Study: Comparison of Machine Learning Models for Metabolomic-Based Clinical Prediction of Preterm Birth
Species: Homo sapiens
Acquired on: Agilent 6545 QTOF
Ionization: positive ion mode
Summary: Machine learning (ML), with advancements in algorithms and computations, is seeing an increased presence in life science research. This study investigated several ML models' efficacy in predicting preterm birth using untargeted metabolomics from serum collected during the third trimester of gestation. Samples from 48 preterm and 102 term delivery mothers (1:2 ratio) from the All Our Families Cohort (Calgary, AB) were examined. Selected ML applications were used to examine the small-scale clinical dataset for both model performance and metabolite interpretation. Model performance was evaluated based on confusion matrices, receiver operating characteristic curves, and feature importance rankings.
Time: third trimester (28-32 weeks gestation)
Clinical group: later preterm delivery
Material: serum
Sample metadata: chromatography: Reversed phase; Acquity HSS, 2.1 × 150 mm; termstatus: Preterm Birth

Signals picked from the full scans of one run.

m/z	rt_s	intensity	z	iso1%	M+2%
156.081	243	2.6e3	-	-	-
251.089	243	1.2e3	-	-	-
536.270	244	2.4e3	1	29	-
189.049	244	7.4e2	-	-	-
174.112	244	7.2e2	-	-	-
190.084	244	5.8e2	-	-	-
213.073	244	3.1e3	1	11	-
463.289	244	8.7e2	-	-	-
308.688	244	6.7e2	-	-	-
128.070	244	5.9e2	-	-	-
542.300	244	1.8e3	-	-	-
289.151	244	1.0e3	-	-	-
595.327	244	7.8e2	-	-	-
524.282	245	2.0e3	1	29	-
293.184	245	1.2e3	-	-	-
97.065	245	7.9e2	-	-	-
155.107	245	1.0e3	-	-	-
100.075	245	7.3e2	-	-	-
275.080	245	6.5e2	-	-	-
95.086	245	8.1e2	-	-	-
366.237	246	3.8e3	-	-	-
211.057	246	3.6e3	1	10	-
218.970	246	1.6e3	-	-	-
165.048	246	1.3e3	-	-	-
616.368	246	1.2e3	-	-	-
185.079	246	2.3e3	-	-	-
414.199	246	9.8e2	-	-	-
115.040	246	6.5e2	-	-	-
128.106	246	6.3e2	-	-	-
259.114	246	2.7e3	-	-	-
127.039	246	9.0e2	-	-	-
160.037	246	8.0e2	-	-	-
398.203	246	7.8e2	-	-	-
219.099	246	7.1e2	-	-	-
316.685	246	6.1e2	-	-	-
640.359	247	2.5e3	1	22	-
289.125	247	1.4e3	-	-	-
138.054	247	9.9e2	-	-	-
612.334	247	9.7e2	-	-	-
113.023	247	7.1e2	-	-	-
335.659	247	6.9e2	-	-	-
167.032	247	6.8e2	-	-	-
632.363	247	6.6e2	-	-	-
594.324	247	2.4e3	-	-	-
441.245	247	1.8e3	-	-	-
839.450	247	1.1e3	-	-	-
255.083	247	8.6e2	-	-	-
260.166	247	8.5e2	-	-	-
339.188	247	5.9e2	-	-	-
227.125	247	1.2e3	-	-	-
127.055	248	1.6e3	-	-	-
161.560	248	9.5e2	-	-	-
192.100	248	7.2e2	-	-	-
205.044	248	5.9e2	-	-	-
243.137	248	5.8e2	-	-	-
129.091	248	1.1e3	-	-	-
211.143	248	7.8e2	-	-	-
472.240	248	7.3e2	-	-	-
432.209	248	5.8e2	-	-	-
186.068	249	1.4e3	-	-	-
202.084	249	1.2e3	-	-	-
163.073	249	4.1e3	1	10	-
251.124	249	1.3e3	-	-	-
203.138	249	1.2e3	-	-	-
141.091	249	1.1e3	-	-	-
601.318	249	7.1e2	-	-	-
190.084	249	6.1e2	-	-	-
446.225	250	8.0e2	-	-	-
201.110	250	7.4e2	-	-	-
189.050	250	2.1e3	-	-	-
183.033	250	8.9e2	-	-	-
112.533	250	7.5e2	-	-	-
221.128	250	2.3e3	-	-	-
753.449	250	1.7e3	1	39	-
127.074	250	1.3e3	-	-	-
263.138	250	9.5e2	-	-	-
257.099	251	1.5e3	-	-	-
207.107	251	1.4e3	-	-	-
152.036	251	9.2e2	-	-	-
305.147	251	7.7e2	-	-	-
202.596	251	5.8e2	-	-	-
253.154	251	1.1e3	-	-	-
263.052	251	9.9e2	-	-	-
99.080	251	6.5e2	-	-	-
237.072	251	6.1e2	-	-	-
558.241	251	5.8e2	-	-	-
172.549	251	5.8e2	-	-	-
626.350	252	3.4e3	1	30	-
550.259	252	1.3e3	2	43	-
372.497	252	1.1e3	3	58	-
180.065	252	1.1e3	-	-	-
125.059	252	8.6e2	-	-	-
195.063	252	6.8e2	-	-	-
333.146	252	3.1e3	1	19	-
114.128	252	2.1e3	-	-	-
165.052	252	1.7e3	-	-	-
105.033	252	1.5e3	-	-	-
202.047	252	6.3e2	-	-	-
197.115	252	3.6e3	1	13	-
291.167	252	1.5e3	-	-	-
135.080	252	1.4e3	-	-	-
191.029	252	6.3e2	-	-	-
193.143	253	1.3e3	-	-	-
345.178	253	9.0e2	-	-	-
227.150	253	7.9e2	-	-	-
350.206	253	1.9e3	1	21	-
812.458	253	1.3e3	-	-	-
407.187	253	1.0e3	-	-	-
778.445	253	9.3e2	-	-	-
242.084	253	6.3e2	-	-	-
148.562	254	1.6e3	-	-	-
301.095	254	1.2e3	-	-	-
509.271	254	8.4e2	-	-	-
285.129	254	7.8e2	-	-	-
654.361	254	7.5e2	-	-	-
294.085	254	6.1e2	-	-	-
116.049	254	3.3e3	-	-	-
235.094	254	3.0e3	-	-	-
123.080	254	2.8e3	1	15	-
222.148	254	9.2e2	-	-	-
453.242	254	7.1e2	-	-	-
402.862	254	1.6e3	3	70	-
311.885	254	1.3e3	2	41	-
287.145	254	1.3e3	-	-	-
312.136	254	1.1e3	-	-	-
610.319	254	7.8e2	1	37	-
513.302	254	7.7e2	-	-	-
415.511	255	3.9e3	3	55	-
614.780	255	3.7e3	2	59	-
670.376	255	2.9e3	-	-	-
497.271	255	1.8e3	-	-	-
625.771	255	1.0e3	2	58	-
116.106	255	9.4e2	-	-	-
797.438	255	5.8e2	-	-	-
811.455	255	3.4e3	-	-	-
217.097	255	1.7e3	-	-	-
622.762	255	1.2e3	2	67	-
529.730	255	9.0e2	2	55	-
252.121	255	6.3e2	-	-	-
353.490	255	2.4e3	3	51	-
521.748	255	2.0e3	2	56	-
635.350	255	1.8e3	1	49	-
129.091	255	1.4e3	-	-	-
668.361	255	1.1e3	1	44	-
361.151	255	9.1e2	-	-	-
166.085	255	7.0e2	-	-	-
714.401	255	6.9e2	-	-	-
229.104	256	1.9e3	-	-	-
253.140	256	1.5e3	-	-	-
450.880	256	1.1e3	3	69	-
706.394	256	8.3e2	-	-	-
532.739	256	5.9e2	-	-	-
765.416	256	1.8e3	1	44	-
463.529	256	1.7e3	3	60	-
686.806	256	1.5e3	2	70	-
723.402	256	1.2e3	1	42	-
671.379	256	9.2e2	-	-	-
348.149	256	8.0e2	-	-	-
434.518	256	6.6e2	3	76	-
751.427	256	2.3e3	-	-	-
347.898	256	9.4e2	-	-	-
207.063	257	1.6e3	-	-	-
950.518	257	1.0e3	1	54	-
643.290	257	6.9e2	2	67	-
727.435	257	6.8e2	1	45	-
245.135	257	2.5e3	-	-	-
269.098	257	1.0e3	-	-	-
364.221	257	9.8e2	-	-	-
179.154	257	8.7e2	-	-	-
175.073	257	8.6e2	-	-	-
418.229	257	7.5e2	-	-	-
162.127	257	7.0e2	-	-	-
109.064	257	6.5e2	-	-	-
768.848	257	6.2e2	2	90	-
169.085	257	2.1e3	-	-	-
152.070	257	1.8e3	-	-	-
705.392	257	1.8e3	-	-	-
889.512	257	7.7e2	-	-	-
231.059	257	6.7e2	-	-	-
319.169	257	5.9e2	-	-	-
208.094	258	2.0e3	-	-	-
177.051	258	1.7e3	-	-	-
287.139	258	7.9e2	-	-	-
227.088	258	1.7e3	-	-	-
738.421	258	1.1e3	-	-	-
243.119	258	7.7e2	-	-	-
781.444	258	2.3e3	-	-	-
224.128	258	1.0e3	-	-	-
513.267	258	6.5e2	-	-	-
372.219	258	6.2e2	-	-	-
319.165	258	5.9e2	-	-	-
363.197	259	4.3e3	1	14	-
175.034	259	4.1e3	1	7	-
234.110	259	3.8e3	1	16	-
135.080	259	3.0e3	-	-	-
552.314	259	1.8e3	-	-	-
574.356	259	5.9e2	-	-	-
267.120	259	2.1e3	1	19	-
194.115	259	8.1e2	-	-	-
923.526	259	1.1e3	-	-	-
456.249	259	8.8e2	1	37	-
139.075	259	7.8e2	-	-	-
432.278	259	7.1e2	-	-	-
109.101	259	6.2e2	-	-	-
254.174	259	5.8e2	-	-	-
202.180	260	1.1e3	-	-	-
712.386	260	6.2e2	1	46	-
555.312	260	6.0e2	-	-	-
825.468	260	6.0e2	-	-	-
313.152	260	5.9e2	-	-	-
737.418	260	2.7e3	-	-	-
386.203	260	1.2e3	-	-	-
211.132	260	6.7e2	-	-	-
420.257	260	6.3e2	2	49	-
214.106	261	1.7e3	-	-	-
283.114	261	1.0e3	-	-	-
779.432	261	7.6e2	-	-	-
496.549	261	6.5e2	3	52	-
501.871	261	3.1e3	3	84	-
489.222	261	2.9e3	3	69	-
376.906	261	1.4e3	-	-	-
752.302	261	1.1e3	2	80	-
263.149	261	8.7e2	-	-	-
174.068	261	7.8e2	-	-	-
744.320	261	3.0e3	2	81	-
376.655	261	2.3e3	2	33	-
755.311	261	8.9e2	2	71	-
876.487	262	1.0e3	-	-	-
154.086	262	3.8e3	1	11	60
782.447	262	9.0e2	-	-	-
583.310	262	7.0e2	-	-	-
136.075	262	6.9e2	-	-	-
196.094	262	1.7e3	-	-	-
400.219	262	1.5e3	1	25	-
620.339	262	8.6e2	-	-	-
114.091	262	7.1e2	-	-	-
247.141	262	6.8e2	-	-	-
419.756	263	1.1e3	-	-	-
816.460	263	1.0e3	-	-	-
217.097	263	9.4e2	-	-	-
303.140	263	3.0e3	-	-	-
248.125	263	9.4e2	-	-	-
166.122	263	4.5e3	1	11	-
721.387	263	6.7e2	1	45	-
545.270	263	6.0e2	2	58	-
120.055	263	5.9e2	-	-	-
525.267	264	6.3e2	-	-	-
293.083	264	2.2e3	-	-	-
235.070	264	8.7e2	-	-	-
478.308	264	8.4e2	-	-	-
451.213	264	6.9e2	-	-	-
427.753	264	6.2e2	-	-	-
161.057	264	8.8e2	-	-	-
497.773	264	7.4e2	-	-	-
377.176	265	9.7e2	-	-	-
303.166	265	9.6e2	-	-	-
765.338	265	6.0e2	-	-	-
477.305	265	3.6e3	-	-	-
739.329	265	1.1e3	2	86	-
111.116	265	7.5e2	-	-	-
172.133	265	7.4e2	-	-	-
475.792	265	6.0e2	-	-	-
609.789	266	1.6e3	2	72	-
230.084	266	6.3e2	-	-	-
183.101	266	1.7e3	-	-	-
252.066	266	1.1e3	-	-	-
817.462	266	6.0e2	-	-	-
255.119	266	1.6e3	1	15	-
663.381	266	1.0e3	-	-	-
263.115	267	2.5e3	3	29	-
486.280	267	8.8e2	1	44	-
989.565	267	3.9e3	1	45	13
516.757	267	2.0e3	2	49	-
394.167	267	1.5e3	2	50	-
746.418	267	1.2e3	1	58	-
893.515	267	7.7e2	-	-	-
874.502	267	2.9e3	-	-	-
475.290	267	1.2e3	-	-	-
506.277	267	1.1e3	2	54	-
242.149	267	1.1e3	-	-	-
147.030	267	9.4e2	-	-	-
771.362	267	8.6e2	1	40	-
666.380	267	6.7e2	1	52	-
253.152	268	9.0e2	-	-	-
258.131	268	1.0e3	-	-	-
476.300	268	6.5e2	-	-	-
193.083	268	3.0e3	1	12	-
257.098	268	1.8e3	-	-	-
209.114	268	1.7e3	-	-	-
251.088	268	1.1e3	-	-	-
285.129	268	7.3e2	-	-	-
505.272	268	6.7e2	2	60	-
207.099	269	1.9e3	-	-	-
514.306	269	1.7e3	1	18	-
281.135	269	5.9e2	-	-	-
892.512	269	1.6e3	-	-	-
175.131	269	7.1e2	-	-	-
331.171	269	7.1e2	-	-	-
155.107	269	6.8e2	-	-	-
927.528	269	6.6e2	-	-	-
240.179	269	1.1e3	-	-	-
483.286	269	7.6e2	-	-	-
808.830	269	7.1e2	2	105	-
254.174	269	7.1e2	-	-	-
223.153	269	6.7e2	-	-	-
407.223	270	2.3e3	1	19	-
875.504	270	1.5e3	-	-	-
126.091	270	9.5e2	-	-	-
257.980	270	6.4e2	-	-	-
494.273	270	5.8e2	2	54	-
848.487	270	1.7e3	-	-	-
254.135	270	3.4e3	-	-	-
185.128	270	1.8e3	-	-	-
531.324	270	7.9e2	2	56	-
987.562	270	6.5e2	-	-	-
179.067	271	2.6e3	-	-	-
344.193	271	1.2e3	-	-	-
232.153	271	9.0e2	-	-	-
175.074	271	1.8e3	-	-	-
120.080	271	1.4e3	-	-	-
849.488	271	8.0e2	-	-	-
541.815	271	7.8e2	2	74	-
153.090	271	6.1e2	-	-	-
197.115	272	2.1e3	-	-	-
511.287	272	1.3e3	-	-	-
609.343	272	6.9e2	-	-	-
242.090	272	5.9e2	-	-	-
552.806	272	1.4e3	1	36	-
562.312	272	7.8e2	-	-	-
186.112	272	7.5e2	-	-	-
651.297	272	7.1e2	-	-	-
857.486	272	6.9e2	-	-	-
694.380	272	5.8e2	-	-	-
566.329	272	4.4e3	1	31	-
530.823	272	1.1e3	1	32	-
191.029	272	8.1e2	-	-	-
504.278	272	5.9e2	2	51	-
985.570	273	2.0e3	-	-	-
617.344	273	1.3e3	2	73	-
229.105	273	4.7e3	1	11	-
561.811	273	1.2e3	-	-	-
553.307	273	1.1e3	2	49	-
166.086	273	9.7e2	-	-	-
608.339	273	2.1e3	2	46	-
111.080	273	9.4e2	-	-	-
248.125	274	1.9e3	-	-	-
986.572	274	1.2e3	-	-	-
731.407	274	7.2e2	-	-	-
560.805	274	6.8e2	-	-	-
777.447	274	6.1e2	-	-	-
386.203	274	3.7e3	1	19	-
269.098	274	2.9e3	1	15	-
253.140	274	1.7e3	-	-	-
170.117	274	8.8e2	-	-	-
616.341	274	6.8e2	-	-	-
586.859	274	6.4e2	-	-	-
588.373	275	3.2e3	1	29	-
213.073	275	1.4e3	-	-	-
129.091	275	1.4e3	-	-	-
294.690	275	1.3e3	2	41	-
959.554	275	1.2e3	1	51	-
224.127	275	7.5e2	-	-	-
163.549	275	6.3e2	-	-	-
313.664	275	7.8e2	2	52	-
261.109	275	6.4e2	-	-	-
257.135	276	2.5e3	1	14	-
358.208	276	1.7e3	-	-	-
206.079	276	8.0e2	-	-	-
199.131	276	1.4e3	-	-	-
402.235	277	2.1e3	-	-	-
347.166	277	1.8e3	1	15	-
123.080	277	1.6e3	-	-	-
237.160	277	1.1e3	-	-	-
283.163	277	9.1e2	-	-	-
255.119	277	3.4e3	1	15	-
481.276	277	9.0e2	-	-	-
673.381	277	8.6e2	-	-	-
118.051	277	7.4e2	-	-	-
413.226	277	6.6e2	-	-	-
389.203	277	6.3e2	-	-	-
58.065	278	2.3e3	-	-	-
586.357	278	9.0e2	-	-	-
337.211	278	7.9e2	-	-	-
149.096	278	7.3e2	-	-	-
174.091	278	3.9e3	2	19	-
239.070	278	3.4e3	1	13	-
138.062	278	1.4e3	-	-	-
265.103	278	1.3e3	-	-	-
287.150	278	1.0e3	2	36	-
251.146	278	7.4e2	-	-	-
143.060	278	7.3e2	-	-	-
83.530	278	7.1e2	-	-	-
211.142	278	6.5e2	-	-	-
642.390	278	6.4e2	-	-	-
393.193	278	6.0e2	-	-	-
209.078	278	2.3e3	-	-	-
210.096	278	1.7e3	2	23	-
193.078	278	1.4e3	-	-	-
403.220	278	9.2e2	-	-	-
245.086	278	8.5e2	-	-	-
